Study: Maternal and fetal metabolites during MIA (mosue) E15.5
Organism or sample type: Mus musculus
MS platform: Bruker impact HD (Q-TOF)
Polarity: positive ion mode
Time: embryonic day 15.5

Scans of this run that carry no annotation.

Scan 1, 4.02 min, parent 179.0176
STRONG: 101.0035
WEAK: 91.0554	94.0624	96.0457	119.0496

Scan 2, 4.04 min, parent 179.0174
STRONG: 101.0034	152.9651
WEAK: 79.0223	84.9608	91.0558	119.0126	143.0734	146.0543	148.0026	148.9778	155.0807	163.0921

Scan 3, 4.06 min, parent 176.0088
STRONG: 116.0055	146.0068
WEAK: 106.9990	111.1146	117.0021	125.0088	136.0745	137.0039	137.1711	140.9387	147.0118	148.0084	152.0262	152.0741	155.0147	157.0280

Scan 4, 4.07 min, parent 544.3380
STRONG: 184.0734	544.3430
WEAK: 86.0963	125.0019	146.9795	185.0755	190.0707	296.2419	361.2673	399.2578	400.2689	496.2789	497.1958	498.4998	498.9899	505.2247	507.5121	542.3150

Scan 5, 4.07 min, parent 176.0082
STRONG: 125.0107	146.0074
WEAK: 86.0018	87.0413	98.0714	115.8618	116.0044	117.0039	119.0500	123.0107	136.9889	139.1080	145.9512	145.9842	147.0028	148.9015	151.9729	152.9905

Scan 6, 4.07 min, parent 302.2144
STRONG: 302.2118
WEAK: 83.0840	84.0457	89.0046	101.9493	135.1165	165.0058	167.0432	169.9155	173.0405	196.0813	198.2211	202.9853	225.2146	240.9427	241.2126	241.9604	285.1835

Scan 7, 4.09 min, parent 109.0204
STRONG: 77.9991	87.0035	94.9974	95.0104	96.0082	98.0066	99.0140	100.0231	100.9863	109.0191

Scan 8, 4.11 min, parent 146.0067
STRONG: 125.0102	146.0061
WEAK: 79.0209	106.9977	114.9843	116.0035	122.0191	122.9926	123.9925	130.0458	131.9590	134.9201

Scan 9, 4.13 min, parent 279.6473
STRONG: 81.0722	95.0840	104.1054	118.9191	131.0034	149.0330	153.0656	154.9446	158.0289	159.0457	180.9612	184.0452	184.0721	198.9647	235.1402	240.1001	240.9832	245.1733

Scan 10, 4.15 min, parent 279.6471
STRONG: 84.9596	104.1079	106.0489	130.9990	146.1090	147.9845	149.0200	150.0260	154.9428	168.0844	184.0714	192.0851	214.9931	218.9967	240.0952	244.2419	258.9901	261.0596

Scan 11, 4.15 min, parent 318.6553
STRONG: 162.9744	180.9866	184.0799	198.9947	240.9876	279.8640	280.1449
WEAK: 77.0053	115.0858	123.0260	131.0018	181.9910	239.0945	246.9947	258.9893	278.1519	279.8249	293.0085

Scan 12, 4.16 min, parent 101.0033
STRONG: 88.0231	97.0300	101.0034
WEAK: 78.9958	95.0101	98.0154

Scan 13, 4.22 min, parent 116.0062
STRONG: 116.0034
WEAK: 106.9992

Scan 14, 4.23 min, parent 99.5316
STRONG: 87.0039	88.0211	95.0086	98.0073
WEAK: 83.0643	90.9472	96.9019

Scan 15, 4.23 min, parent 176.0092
STRONG: 125.0105	146.0063
WEAK: 84.9606	87.0427	106.9956	116.0072	129.9778	132.9217	133.9237	136.9762	138.0019	145.9841	147.0053	147.0811	148.0087	149.0007	155.0118

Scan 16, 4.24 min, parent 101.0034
STRONG: 88.0243	97.0292	101.0016
WEAK: 79.0174	92.0253	95.0097	98.0126

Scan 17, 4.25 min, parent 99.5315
STRONG: 76.9980	79.0183	80.9699	86.0038	94.0708	97.0089

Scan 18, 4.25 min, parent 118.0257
STRONG: 95.0090	109.1165	116.0044

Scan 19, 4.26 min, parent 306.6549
STRONG: 136.9759	154.9886	170.9527	181.0246	184.0759	240.1012	248.9697	267.0536	269.1427	285.0675
WEAK: 124.9997	181.1826	188.9658	198.9710	277.1168	286.0656	302.0029	303.0777

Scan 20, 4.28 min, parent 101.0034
STRONG: 88.0237	97.0293	101.0049
WEAK: 76.9996	79.0214	95.0097	97.0455

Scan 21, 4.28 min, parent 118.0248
STRONG: 95.0103	115.0154	116.0054

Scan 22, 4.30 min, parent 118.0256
STRONG: 86.0051	88.9327	104.0163	107.9786	107.9993	113.9625	116.0093
WEAK: 108.9591

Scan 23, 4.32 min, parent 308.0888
STRONG: 248.9691	285.0717
WEAK: 78.0216	101.0049	136.9730	137.0869	152.9427	172.9515	184.0693	188.9662	240.0907	274.0913	285.6852	286.0804	286.1243	292.1025	303.0808	306.2349

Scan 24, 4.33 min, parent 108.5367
STRONG: 85.9781	87.0049	95.0103	96.0105	97.0067	98.0107	102.9539	105.0157	106.1371	107.0188
WEAK: 86.0068	97.9518

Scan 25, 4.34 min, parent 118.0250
STRONG: 86.0635	104.9412	108.9961	116.0062
WEAK: 90.9485

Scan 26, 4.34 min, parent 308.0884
STRONG: 152.9515	170.9557	172.9938	188.9647	230.9606	240.1022	248.9684	267.0652	274.0911	285.0678	303.0813
WEAK: 79.0202	250.9715	256.2369	266.9856	287.2691	290.1936	292.1094

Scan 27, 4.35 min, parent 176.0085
STRONG: 116.0065	125.0123	146.0075	147.0050
WEAK: 106.9990	117.9360	126.0103	135.0796	136.9306	137.0049	147.1243	149.0889	154.9980	156.0132

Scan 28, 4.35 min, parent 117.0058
STRONG: 106.0017	106.9967	109.0550	114.9968	117.0055

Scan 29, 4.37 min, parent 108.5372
STRONG: 77.9997	78.0177	79.0211	86.0021	95.0084	95.0496	96.0102

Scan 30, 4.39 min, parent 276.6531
STRONG: 80.9455	81.0731	127.0742	156.9337	167.0414	184.0545	184.0750	195.9529	198.9717	210.9675	217.9951	254.1318	255.2263	262.0345	267.3040	268.1455	270.9646	275.1204

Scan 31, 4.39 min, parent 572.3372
STRONG: 184.0728	322.2550	425.2847	570.3544	572.3332
WEAK: 104.1082	161.1298	173.0224	296.2372	313.2684	340.2609	387.2904	426.2883	459.2445	518.3148	527.5480	534.2994	570.2543

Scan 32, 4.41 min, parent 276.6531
STRONG: 84.0951	104.1081	131.0781	168.0453	184.0734	228.9778	239.2467	258.0320	273.1393
WEAK: 167.0387	180.9532	188.9311	205.0885	238.0004	248.1617	249.0104	252.9610	256.0009

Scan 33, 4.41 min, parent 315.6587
STRONG: 83.0860	95.0842	104.1078	150.9492	168.9566	184.0700	190.9641	214.9404	256.0044	274.0118	277.1499	285.1429	293.7874	305.1466	310.0371	312.0277	313.6803
WEAK: 258.0057

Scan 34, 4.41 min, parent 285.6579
STRONG: 105.0345	112.9908	118.9194	124.9986	136.9315	139.0073	139.0364	154.0870	154.9415	158.0271	180.9613	184.0730	201.0767	236.9789	266.7191	274.8419	276.8767	277.1585

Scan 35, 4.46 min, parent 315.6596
STRONG: 84.0396	95.0871	112.9934	149.0560	150.9498	162.9738	166.0522	180.9569	184.0703	213.2390	214.9404	215.0343	240.1053	240.9861	256.2606	267.8783	288.3204	312.0313

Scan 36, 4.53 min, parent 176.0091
STRONG: 146.0076
WEAK: 97.9936	101.0972	107.0000	116.0088	125.0030	141.9572	146.1820	147.0047	156.0164

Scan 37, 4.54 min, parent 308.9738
STRONG: 152.9404	167.0419	170.9535	172.9530	184.0728	228.9805	248.9687	250.9705	274.0941	277.1534	286.1588
WEAK: 124.9982	136.9723	178.0553	188.9687	239.1349	266.9805	281.1511

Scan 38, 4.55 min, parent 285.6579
STRONG: 81.0174	113.0608	119.0837	153.8937	161.0546	184.0837	186.9222	187.1079	197.9841	224.1041	225.0101	228.9750	239.2402	254.9952	256.1237	264.1457	276.8826	282.1342

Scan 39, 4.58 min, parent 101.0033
STRONG: 88.0231	101.0033
WEAK: 79.0183	84.0827	92.0362	97.0269

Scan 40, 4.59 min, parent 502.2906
STRONG: 459.2484	499.3515	502.2937
WEAK: 86.1036	105.1104	120.9640	142.0506	172.9515	184.0770	186.0792	339.2926	340.2925	363.2978	364.0302	441.2387	460.2490	478.2768	499.2946

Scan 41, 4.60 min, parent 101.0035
STRONG: 79.0186	88.0242	95.0095	97.0292	101.0043
WEAK: 86.0022	90.9488	96.0049

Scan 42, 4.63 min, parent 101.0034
STRONG: 88.0229	97.0295	101.0031
WEAK: 79.0175	88.0826	88.1076	95.0100

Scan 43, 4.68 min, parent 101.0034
STRONG: 79.0175	88.0236	95.0108	97.0275	101.0031
WEAK: 86.0083

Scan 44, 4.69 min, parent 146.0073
STRONG: 116.0086	125.0098	146.0082
WEAK: 107.0018	107.0781	108.0162	114.0178	115.9863	121.9684	123.9916	134.9953	137.1256	142.9820

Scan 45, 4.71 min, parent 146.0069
STRONG: 116.0052	123.9918	146.0069
WEAK: 79.0236	89.0589	107.0018	111.1148	116.1105	121.9659	122.0187	125.0109	127.1508	129.0275	136.0463	137.0056	141.9071

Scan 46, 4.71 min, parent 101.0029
STRONG: 79.0197	88.0229	97.0291	99.0262	101.0039
WEAK: 77.0014	89.0020	95.0075

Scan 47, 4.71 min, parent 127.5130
STRONG: 116.0062	117.0060	125.0094
WEAK: 85.9457	86.0037	94.9841	100.0504	105.9994	106.9996	116.9689	117.0256	123.9936	124.9856	126.0115

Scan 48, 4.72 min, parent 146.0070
STRONG: 125.0097	146.0071
WEAK: 79.0201	100.0753	107.0039	116.0073	117.0050	121.9647	122.0185	123.9911	124.9877	134.9196	137.0061

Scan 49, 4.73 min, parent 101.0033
STRONG: 79.0184	88.0247	97.0265	101.0035
WEAK: 85.9981	95.0076	95.9419	99.0041

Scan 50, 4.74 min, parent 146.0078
STRONG: 116.0057	146.0079
WEAK: 114.9673	119.9374	123.9919	125.0089	128.9483

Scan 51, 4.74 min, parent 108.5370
STRONG: 86.0057	87.0044	87.0315	87.0820	96.0093
WEAK: 105.0145

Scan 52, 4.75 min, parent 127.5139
STRONG: 116.0059	117.0054	123.9931	125.0106
WEAK: 106.9977	108.9580	116.9695	118.0243	118.9634

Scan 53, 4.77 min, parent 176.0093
STRONG: 116.0066	146.0068
WEAK: 117.0007	125.0088	133.9754	137.1079	156.9627	158.9600	173.0003

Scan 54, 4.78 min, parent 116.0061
STRONG: 116.0066
WEAK: 74.9366	93.0332

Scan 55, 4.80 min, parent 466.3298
STRONG: 310.3129	327.2899	448.3214	464.3102	466.3293
WEAK: 155.0085	173.0235	198.0625	292.2956	328.2834	328.3028	353.6767	407.2541	423.2922	424.2956	446.3072	449.3073	450.3002

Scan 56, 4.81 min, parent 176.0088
STRONG: 116.0065	146.0073
WEAK: 116.9885	118.0577	119.0504	124.9941	125.0129	131.0850	139.0005	147.0080

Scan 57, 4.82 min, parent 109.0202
STRONG: 74.9749	86.0069	86.9891	87.0060	90.0053	94.9841	95.0114	98.0193	99.0140	105.0141
WEAK: 96.0100	104.9947

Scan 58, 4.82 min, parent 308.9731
STRONG: 170.9544	172.9951	188.9649	230.9622	232.9526	248.9700	250.9670	266.9846
WEAK: 152.9449	154.9854	193.9765	249.1491	265.0497	274.0882	277.1420	288.1660	289.9175	307.2187

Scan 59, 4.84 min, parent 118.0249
STRONG: 107.0009	107.0780	116.0072
WEAK: 111.9647

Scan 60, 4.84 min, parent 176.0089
STRONG: 116.0024	125.0108	146.0078
WEAK: 137.0064	147.0073	148.0304	152.9843
